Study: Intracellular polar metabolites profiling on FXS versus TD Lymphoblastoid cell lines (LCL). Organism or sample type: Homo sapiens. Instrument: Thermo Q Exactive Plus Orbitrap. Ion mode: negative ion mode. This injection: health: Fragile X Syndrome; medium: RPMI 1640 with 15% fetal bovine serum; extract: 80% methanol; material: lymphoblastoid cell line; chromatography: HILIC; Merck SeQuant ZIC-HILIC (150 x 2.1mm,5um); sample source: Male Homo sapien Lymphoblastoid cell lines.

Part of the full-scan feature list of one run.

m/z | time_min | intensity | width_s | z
93.033 | 6.06 | 1.2e6 | 39 | -
123.044 | 6.06 | 9.3e5 | 17 | -
89.023 | 6.13 | 7.2e6 | 10 | -
170.996 | 6.20 | 1.9e6 | 15 | 1
171.066 | 6.22 | 6.9e5 | 17 | 1
151.025 | 6.27 | 1.1e6 | 15 | 1
166.053 | 6.27 | 9.8e5 | 55 | 1
73.028 | 6.27 | 5.4e5 | 22 | -
107.035 | 6.30 | 3.8e6 | 32 | 1
109.039 | 6.30 | 2.0e6 | 33 | 1
145.051 | 6.30 | 1.9e6 | 23 | 1
132.056 | 6.30 | 1.7e6 | 25 | -
131.035 | 6.30 | 8.9e5 | 23 | 1
92.024 | 6.30 | 8.7e5 | 23 | -
122.035 | 6.30 | 8.0e5 | 15 | -
148.051 | 6.30 | 7.9e5 | 32 | 1
134.035 | 6.30 | 7.9e5 | 23 | 1
136.051 | 6.30 | 7.3e5 | 33 | -
157.051 | 6.30 | 6.9e5 | 23 | -
121.051 | 6.30 | 5.7e5 | 33 | -
133.051 | 6.30 | 5.6e5 | 17 | 1
107.024 | 6.30 | 5.3e5 | 22 | -
159.067 | 6.30 | 5.3e5 | 29 | -
186.078 | 6.30 | 5.1e5 | 32 | -
108.019 | 6.30 | 4.9e5 | 20 | -
130.040 | 6.30 | 4.7e5 | 33 | -
82.040 | 6.30 | 4.6e5 | 33 | -
110.035 | 6.30 | 4.6e5 | 16 | -
175.062 | 6.30 | 4.5e5 | 23 | -
105.045 | 6.30 | 4.5e5 | 23 | -
81.044 | 6.30 | 4.3e5 | 33 | -
89.023 | 6.37 | 6.6e6 | 12 | -
116.070 | 6.42 | 8.5e5 | 13 | 1
123.044 | 6.54 | 9.1e5 | 14 | -
84.008 | 6.54 | 5.0e5 | 10 | -
89.023 | 6.56 | 5.4e6 | 9 | -
84.008 | 6.64 | 5.4e5 | 6 | -
73.028 | 6.64 | 5.3e5 | 6 | -
114.055 | 6.66 | 1.0e7 | 13 | 1
94.979 | 6.66 | 2.5e6 | 54 | -
